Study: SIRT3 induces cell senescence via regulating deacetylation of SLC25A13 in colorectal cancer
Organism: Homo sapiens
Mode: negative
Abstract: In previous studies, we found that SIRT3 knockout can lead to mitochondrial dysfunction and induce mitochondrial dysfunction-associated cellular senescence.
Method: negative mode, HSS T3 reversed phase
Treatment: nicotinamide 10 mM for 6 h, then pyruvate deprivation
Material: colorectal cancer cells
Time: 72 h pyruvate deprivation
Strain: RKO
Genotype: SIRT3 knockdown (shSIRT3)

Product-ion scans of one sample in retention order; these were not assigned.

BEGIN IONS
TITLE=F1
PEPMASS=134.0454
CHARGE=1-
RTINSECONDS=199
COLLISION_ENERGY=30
92.0236 354
107.0344 168
134.0454 999
END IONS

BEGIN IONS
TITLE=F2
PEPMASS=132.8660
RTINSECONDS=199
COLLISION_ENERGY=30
71.0118 11
92.0235 31
107.0344 109
115.0019 13
115.9187 6
132.8660 999
END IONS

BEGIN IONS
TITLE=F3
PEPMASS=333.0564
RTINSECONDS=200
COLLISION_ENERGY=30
60.9912 52
88.9862 607
89.0226 999
103.9186 108
110.0231 36
111.0179 111
122.8928 121
134.9286 73
148.9079 422
162.9239 448
164.9035 28
190.9190 100
200.9142 26
218.9247 37
220.9296 967
221.9318 34
243.0609 194
333.0597 24
END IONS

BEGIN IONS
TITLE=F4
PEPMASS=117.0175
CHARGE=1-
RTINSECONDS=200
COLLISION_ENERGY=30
59.0122 35
71.0484 29
72.0074 21
73.0277 999
74.0229 63
74.0310 39
99.0070 81
99.9239 80
117.0175 253
END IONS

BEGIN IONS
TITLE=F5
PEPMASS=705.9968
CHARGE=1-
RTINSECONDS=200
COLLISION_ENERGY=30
78.9574 39
230.8535 74
248.8643 111
262.9164 77
272.8653 80
302.8749 39
344.8841 82
395.8957 51
413.9066 354
438.9021 41
456.9127 999
457.9165 74
474.9229 411
475.9305 50
488.9013 50
616.9865 28
659.9908 409
660.9907 67
END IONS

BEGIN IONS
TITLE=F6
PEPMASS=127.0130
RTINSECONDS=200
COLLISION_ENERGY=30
50.9104 27
59.9265 27
82.0282 226
83.0483 55
84.0438 58
86.0230 40
89.9460 28
100.0384 33
127.0130 999
END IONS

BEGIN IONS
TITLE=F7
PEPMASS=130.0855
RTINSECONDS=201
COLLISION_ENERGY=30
61.9866 33
69.0327 23
85.0276 23
85.0640 32
86.0594 39
87.0433 288
88.0386 999
89.0419 45
112.0387 29
113.0229 31
130.0855 303
END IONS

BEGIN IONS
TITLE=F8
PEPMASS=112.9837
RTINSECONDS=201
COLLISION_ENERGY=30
68.9939 999
69.0328 239
85.0277 185
112.9836 64
END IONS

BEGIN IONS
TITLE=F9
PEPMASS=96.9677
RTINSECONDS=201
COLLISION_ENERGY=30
78.9572 999
96.9678 179
END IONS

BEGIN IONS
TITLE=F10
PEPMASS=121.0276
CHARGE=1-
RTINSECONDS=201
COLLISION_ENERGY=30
61.9865 5
66.0330 16
69.9437 5
93.0325 10
94.0280 203
108.0200 6
121.0277 999
END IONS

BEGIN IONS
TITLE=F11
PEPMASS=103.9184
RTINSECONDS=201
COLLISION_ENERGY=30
59.0120 32
72.0072 6
72.9913 82
75.0070 68
87.9237 28
103.9184 999
END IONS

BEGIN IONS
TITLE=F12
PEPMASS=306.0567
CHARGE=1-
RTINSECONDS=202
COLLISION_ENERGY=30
61.9866 999
68.5050 28
END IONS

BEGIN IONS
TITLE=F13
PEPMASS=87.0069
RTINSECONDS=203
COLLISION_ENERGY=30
59.0121 25
75.9625 15
82.0428 16
87.0069 999
END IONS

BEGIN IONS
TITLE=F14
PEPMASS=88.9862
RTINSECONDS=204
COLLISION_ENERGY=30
59.0121 54
60.9913 999
71.0121 109
87.0071 83
88.9862 572
END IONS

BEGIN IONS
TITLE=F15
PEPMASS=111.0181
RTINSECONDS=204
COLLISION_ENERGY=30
67.0280 8
68.0122 9
78.9572 7
111.0181 999
END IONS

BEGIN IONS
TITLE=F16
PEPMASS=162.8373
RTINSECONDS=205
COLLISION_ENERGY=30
59.0120 5
61.9866 84
74.9519 5
87.9232 16
89.9238 20
93.0326 19
101.0229 5
103.9185 27
118.9419 6
119.0484 84
120.0436 23
136.0385 31
145.8604 18
162.8374 999
END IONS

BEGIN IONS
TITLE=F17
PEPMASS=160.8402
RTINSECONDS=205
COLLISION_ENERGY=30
59.0121 104
61.9864 25
71.0120 38
73.0278 84
75.0066 17
81.0326 20
83.0119 30
85.0277 90
87.0070 20
89.0225 37
97.0277 14
103.9184 52
104.9262 24
106.9416 10
118.0280 18
131.0334 81
143.8633 74
160.8404 999
END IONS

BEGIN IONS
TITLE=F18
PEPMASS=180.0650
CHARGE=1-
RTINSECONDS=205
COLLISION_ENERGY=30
72.0073 180
74.0227 19
91.9208 18
92.9181 231
93.0327 148
103.9182 22
106.0404 21
107.0485 13
119.0484 298
136.0749 20
136.9080 189
163.0383 641
164.0414 48
180.0649 999
END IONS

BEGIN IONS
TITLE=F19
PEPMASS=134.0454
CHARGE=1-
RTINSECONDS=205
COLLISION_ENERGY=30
65.0127 8
92.0236 308
107.0345 165
108.0379 12
134.0454 999
END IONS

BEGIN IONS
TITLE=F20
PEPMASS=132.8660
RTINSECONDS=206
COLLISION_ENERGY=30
68.0354 23
71.0119 11
92.0235 24
107.0344 119
115.0020 11
115.9191 10
132.8660 999
END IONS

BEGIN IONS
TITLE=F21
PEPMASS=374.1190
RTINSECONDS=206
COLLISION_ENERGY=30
88.0386 347
111.0180 65
118.8980 75
130.0491 999
131.0523 38
187.9323 35
213.9227 27
217.9429 272
218.9446 36
243.0612 46
329.9706 124
END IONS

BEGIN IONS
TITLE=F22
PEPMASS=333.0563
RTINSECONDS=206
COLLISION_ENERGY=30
60.9912 50
61.9865 25
88.9862 649
89.0226 999
103.9187 78
110.0229 49
111.0183 95
122.8922 109
134.9286 78
148.9080 441
162.9238 453
164.9033 42
190.9189 131
200.0555 45
200.9141 25
220.9295 989
221.9321 55
243.0618 151
END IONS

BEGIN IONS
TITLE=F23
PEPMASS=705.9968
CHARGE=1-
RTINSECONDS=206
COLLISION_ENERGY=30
78.9575 34
230.8534 86
248.8645 87
262.9156 61
272.8649 60
302.8769 28
344.8863 78
395.8960 41
413.9065 339
431.9190 29
456.9126 999
457.9144 84
474.9228 443
475.9325 42
488.9017 68
616.9850 30
659.9911 399
660.9940 54
END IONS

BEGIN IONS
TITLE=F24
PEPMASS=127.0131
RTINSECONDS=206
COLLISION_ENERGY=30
61.0343 31
82.0280 251
84.0435 134
86.0233 32
100.0387 33
127.0131 999
END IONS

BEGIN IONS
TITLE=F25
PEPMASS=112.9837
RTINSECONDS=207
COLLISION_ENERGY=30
57.0328 25
68.9939 999
69.0328 223
71.0119 23
85.0277 168
112.9837 56
END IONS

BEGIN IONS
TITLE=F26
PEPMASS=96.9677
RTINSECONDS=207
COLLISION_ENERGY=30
78.9572 999
96.9678 181
END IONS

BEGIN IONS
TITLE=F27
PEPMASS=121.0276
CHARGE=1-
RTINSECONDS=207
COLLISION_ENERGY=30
61.9865 9
66.0331 5
93.0327 10
94.0280 196
108.0199 12
121.0277 999
END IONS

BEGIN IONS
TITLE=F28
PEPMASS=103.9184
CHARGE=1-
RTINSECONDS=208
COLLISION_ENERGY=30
59.0120 41
62.8921 6
69.0433 30
72.9913 82
75.0070 66
85.9286 6
87.9234 30
103.9184 999
END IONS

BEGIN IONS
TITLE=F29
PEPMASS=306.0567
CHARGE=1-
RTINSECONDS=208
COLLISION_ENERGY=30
61.9866 999
68.5039 28
END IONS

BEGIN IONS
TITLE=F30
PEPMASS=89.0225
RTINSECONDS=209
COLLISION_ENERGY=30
59.0120 11
60.9913 232
71.0119 26
87.0069 28
89.0226 999
END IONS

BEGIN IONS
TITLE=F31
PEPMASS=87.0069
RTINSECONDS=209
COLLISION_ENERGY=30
59.0119 28
66.9425 21
69.1197 117
87.0069 999
END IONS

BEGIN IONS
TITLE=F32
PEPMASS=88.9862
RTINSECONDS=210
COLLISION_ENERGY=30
59.0120 38
60.9913 999
71.0120 131
87.0070 81
88.9862 580
END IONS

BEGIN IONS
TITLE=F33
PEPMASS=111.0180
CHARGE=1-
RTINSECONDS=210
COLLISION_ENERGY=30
67.0286 9
68.0124 10
69.0139 7
70.0281 6
83.0117 7
111.0181 999
END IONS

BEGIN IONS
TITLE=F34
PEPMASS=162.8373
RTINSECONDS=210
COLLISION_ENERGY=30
61.9866 99
74.9518 16
87.9233 17
89.9235 27
93.0326 28
94.0279 10
101.0226 9
103.9180 20
118.9414 17
119.0481 44
119.9213 8
120.0436 25
121.0385 8
123.9438 7
135.0433 8
136.0386 34
145.8603 10
162.8374 999
END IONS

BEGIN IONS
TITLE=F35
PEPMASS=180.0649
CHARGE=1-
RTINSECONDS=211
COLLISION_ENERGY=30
72.0072 137
87.9234 60
91.9213 28
92.9181 999
93.0327 111
94.0280 32
103.9183 107
104.9263 73
119.0485 208
123.9446 46
135.9110 65
136.0749 29
136.9080 787
163.0383 513
164.0415 49
180.0649 851
END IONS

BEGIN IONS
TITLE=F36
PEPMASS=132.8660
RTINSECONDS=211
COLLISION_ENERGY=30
71.0119 6
92.0237 23
107.0344 114
115.0017 14
115.9189 5
132.8660 999
END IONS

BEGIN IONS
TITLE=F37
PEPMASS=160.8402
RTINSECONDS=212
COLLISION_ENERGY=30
57.0328 9
59.0121 106
61.9866 38
71.0120 43
73.0277 82
81.0326 19
83.0121 28
85.0277 110
87.0068 30
89.0224 28
103.9182 53
104.9260 20
106.9416 10
113.0225 18
118.0282 9
131.0331 85
143.8633 92
160.8404 999
END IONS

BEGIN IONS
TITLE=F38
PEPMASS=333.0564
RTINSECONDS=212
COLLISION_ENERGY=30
60.9912 47
88.9862 563
89.0225 685
103.9182 31
110.0230 45
111.0182 111
122.8925 97
134.9286 55
148.9081 408
162.9238 395
164.9032 49
174.9242 45
190.9187 85
220.9295 999
221.9312 63
223.9642 20
243.0606 110
END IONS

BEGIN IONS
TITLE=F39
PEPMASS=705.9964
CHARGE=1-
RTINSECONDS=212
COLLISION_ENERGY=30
78.9571 53
230.8540 87
248.8650 100
255.8491 36
262.9147 83
272.8644 86
344.8857 92
395.8965 38
413.9069 387
431.9152 41
438.9029 36
456.9125 999
457.9146 84
474.9225 472
475.9309 52
488.9020 58
659.9913 442
660.9920 61
END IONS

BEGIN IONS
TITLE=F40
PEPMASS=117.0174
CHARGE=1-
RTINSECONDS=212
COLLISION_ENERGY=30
59.0120 44
71.0484 25
72.0073 44
73.0277 999
74.0230 55
74.0308 30
99.0069 95
99.9239 85
117.0175 210
END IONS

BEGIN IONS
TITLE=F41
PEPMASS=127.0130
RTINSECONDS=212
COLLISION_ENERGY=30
76.0254 36
78.9229 37
82.0278 241
83.0486 49
84.0435 62
127.0131 999
END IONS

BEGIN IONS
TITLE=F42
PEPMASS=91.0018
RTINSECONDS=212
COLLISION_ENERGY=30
62.9956 562
64.9047 478
65.0127 999
END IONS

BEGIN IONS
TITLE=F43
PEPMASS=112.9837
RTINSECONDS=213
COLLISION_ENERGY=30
57.0328 21
68.9939 999
69.0328 240
71.0122 51
85.0277 147
112.9837 33
END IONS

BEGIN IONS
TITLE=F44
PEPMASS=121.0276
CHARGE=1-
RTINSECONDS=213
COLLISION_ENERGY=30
66.0331 9
94.0280 204
108.0198 9
121.0277 999
END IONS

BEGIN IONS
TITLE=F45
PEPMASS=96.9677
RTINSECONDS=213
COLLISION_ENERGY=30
78.9572 999
96.9678 192
END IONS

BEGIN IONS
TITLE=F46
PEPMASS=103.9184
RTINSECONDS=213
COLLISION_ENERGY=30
59.0123 40
67.9948 16
67.9988 46
72.0077 6
72.9913 92
75.0069 80
87.9234 25
103.9184 999
END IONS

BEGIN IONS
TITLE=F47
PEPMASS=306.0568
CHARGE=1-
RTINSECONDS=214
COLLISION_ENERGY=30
61.9866 999
END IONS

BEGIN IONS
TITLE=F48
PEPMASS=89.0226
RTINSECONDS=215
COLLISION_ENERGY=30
59.0120 7
60.9914 276
71.0121 23
87.0068 13
89.0226 999
END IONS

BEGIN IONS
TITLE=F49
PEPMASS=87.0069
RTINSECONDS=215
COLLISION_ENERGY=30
51.2407 19
59.0121 41
69.4070 82
75.7565 18
82.8550 17
87.0069 999
END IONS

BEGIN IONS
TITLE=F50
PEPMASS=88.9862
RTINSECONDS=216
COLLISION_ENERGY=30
59.0122 65
60.9913 999
71.0120 96
87.0069 76
88.9862 575
END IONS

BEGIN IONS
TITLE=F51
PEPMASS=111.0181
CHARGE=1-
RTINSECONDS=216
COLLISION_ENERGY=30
67.0284 14
68.0123 8
68.0460 5
83.0483 7
111.0182 999
END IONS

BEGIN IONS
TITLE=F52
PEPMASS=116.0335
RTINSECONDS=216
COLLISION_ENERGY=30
59.0121 39
71.0485 24
72.0438 36
73.0277 999
74.0230 51
88.0386 36
98.0231 37
99.0069 94
99.9239 113
116.0335 120
END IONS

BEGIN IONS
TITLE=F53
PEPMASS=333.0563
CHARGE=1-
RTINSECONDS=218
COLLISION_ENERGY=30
88.9862 531
89.0226 690
103.9185 30
111.0183 95
122.8924 89
134.9288 83
148.9080 431
162.9238 398
164.9036 53
174.9238 45
190.9191 77
218.9253 31
220.9296 999
221.9320 45
243.0609 112
END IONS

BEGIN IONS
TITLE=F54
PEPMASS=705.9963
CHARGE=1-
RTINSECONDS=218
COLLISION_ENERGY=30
78.9575 41
111.0179 37
230.8536 86
248.8640 86
262.9153 72
272.8639 68
302.8752 48
344.8856 80
395.8995 30
413.9071 330
431.9160 37
456.9127 999
457.9159 85
474.9230 424
475.9281 57
488.9031 82
659.9898 416
660.9941 66
END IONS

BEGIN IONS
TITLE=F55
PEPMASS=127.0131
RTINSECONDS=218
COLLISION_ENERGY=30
82.0280 199
83.0480 49
84.0435 76
85.0278 41
127.0131 999
END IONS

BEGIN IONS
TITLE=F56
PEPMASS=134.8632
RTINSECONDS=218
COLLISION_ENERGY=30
92.0236 137
134.8635 999
END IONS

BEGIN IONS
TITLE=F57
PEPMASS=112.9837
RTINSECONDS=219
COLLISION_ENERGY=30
68.9939 999
69.0329 195
72.0071 21
85.0277 146
86.0227 26
112.9836 56
END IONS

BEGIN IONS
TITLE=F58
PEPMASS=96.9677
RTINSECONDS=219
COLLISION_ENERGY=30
78.9572 999
96.9678 191
END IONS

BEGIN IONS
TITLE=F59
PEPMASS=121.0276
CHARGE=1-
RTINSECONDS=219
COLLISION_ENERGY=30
66.0330 11
93.0329 5
94.0280 201
108.0198 10
121.0277 999
END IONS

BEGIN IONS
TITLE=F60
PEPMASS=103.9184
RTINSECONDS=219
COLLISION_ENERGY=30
59.0121 30
72.9913 90
75.0069 79
85.9277 6
87.9235 29
103.9184 999
END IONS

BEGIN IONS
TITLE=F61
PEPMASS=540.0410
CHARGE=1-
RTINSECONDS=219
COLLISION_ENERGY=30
68.0599 80
78.9573 75
111.0179 198
219.9662 178
230.9577 79
243.9664 73
257.9821 274
272.9561 61
285.9771 57
298.9965 109
315.9874 999
316.9910 101
331.9938 241
342.9863 85
370.0085 205
428.0142 739
429.0163 106
540.0421 621
END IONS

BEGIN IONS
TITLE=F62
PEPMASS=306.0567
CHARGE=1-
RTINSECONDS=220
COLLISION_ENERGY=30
61.9866 999
END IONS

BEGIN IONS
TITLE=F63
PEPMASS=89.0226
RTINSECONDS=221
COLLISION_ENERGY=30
59.0121 8
60.9913 301
61.9053 7
69.9033 7
71.0120 30
87.0070 13
89.0226 999
END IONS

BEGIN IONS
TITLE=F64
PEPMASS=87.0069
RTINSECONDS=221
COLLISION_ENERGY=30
59.0121 26
61.8978 20
75.9305 19
87.0069 999
END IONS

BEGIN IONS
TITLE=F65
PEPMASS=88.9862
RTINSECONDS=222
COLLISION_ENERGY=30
59.0121 53
60.9914 999
71.0120 123
87.0069 94
88.9862 635
END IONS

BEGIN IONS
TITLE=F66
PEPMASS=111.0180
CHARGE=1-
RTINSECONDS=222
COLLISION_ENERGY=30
59.9430 7
67.0282 7
68.0124 10
78.0144 6
83.0314 8
105.0509 6
111.0181 999
END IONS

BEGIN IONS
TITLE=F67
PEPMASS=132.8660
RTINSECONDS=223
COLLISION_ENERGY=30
71.0121 32
87.0067 16
89.0226 14
92.0235 21
107.0344 120
115.0019 12
132.8660 999
END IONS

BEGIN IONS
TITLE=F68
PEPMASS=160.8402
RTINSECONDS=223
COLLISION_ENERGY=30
57.0328 15
59.0121 131
61.9865 34
71.0121 62
72.9911 10
73.0277 125
81.0327 23
83.0118 29
85.0276 138
87.0068 30
89.0226 38
103.9184 71
104.9261 23
113.0224 25
118.0277 19
131.0332 107
143.8634 96
160.8404 999
END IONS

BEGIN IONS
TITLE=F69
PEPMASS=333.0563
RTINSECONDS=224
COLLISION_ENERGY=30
60.9913 53
88.9862 539
89.0226 761
110.0226 33
111.0183 75
122.8924 113
134.9289 66
148.9080 400
162.9238 419
164.9030 55
174.9236 34
190.9184 115
200.0547 36
218.9250 36
220.9295 999
221.9313 68
243.0616 108
330.9418 28
END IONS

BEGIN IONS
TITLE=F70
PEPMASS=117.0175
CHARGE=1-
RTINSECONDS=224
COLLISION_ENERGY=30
59.0119 35
71.0484 27
72.0074 44
73.0277 999
74.0229 64
74.0311 48
99.0068 95
99.9239 103
117.0175 227
END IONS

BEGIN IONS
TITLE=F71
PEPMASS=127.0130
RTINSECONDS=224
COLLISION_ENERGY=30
74.0514 32
82.0282 274
83.0117 52
83.0483 55
84.0433 60
86.0227 62
100.0387 45
127.0131 999
END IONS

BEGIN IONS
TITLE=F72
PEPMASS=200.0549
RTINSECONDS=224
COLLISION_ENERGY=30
66.0331 135
68.0125 21
82.0280 350
103.9184 22
110.0229 999
110.9681 25
111.0265 38
122.0229 124
140.0335 90
143.9079 28
152.0335 45
200.0551 32
END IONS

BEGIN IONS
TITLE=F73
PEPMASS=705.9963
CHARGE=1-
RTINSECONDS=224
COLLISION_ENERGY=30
78.9570 29
230.8538 89
248.8647 109
262.9151 62
272.8657 79
286.8796 21
302.8759 26
326.8755 20
344.8868 101
395.8959 25
413.9072 347
438.9037 49
456.9127 999
457.9152 78
474.9232 463
488.9034 22
659.9893 443
660.9910 57
END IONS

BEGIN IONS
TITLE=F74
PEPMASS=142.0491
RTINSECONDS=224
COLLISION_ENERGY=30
71.0119 66
85.0278 51
99.0435 103
114.0543 58
142.0492 999
END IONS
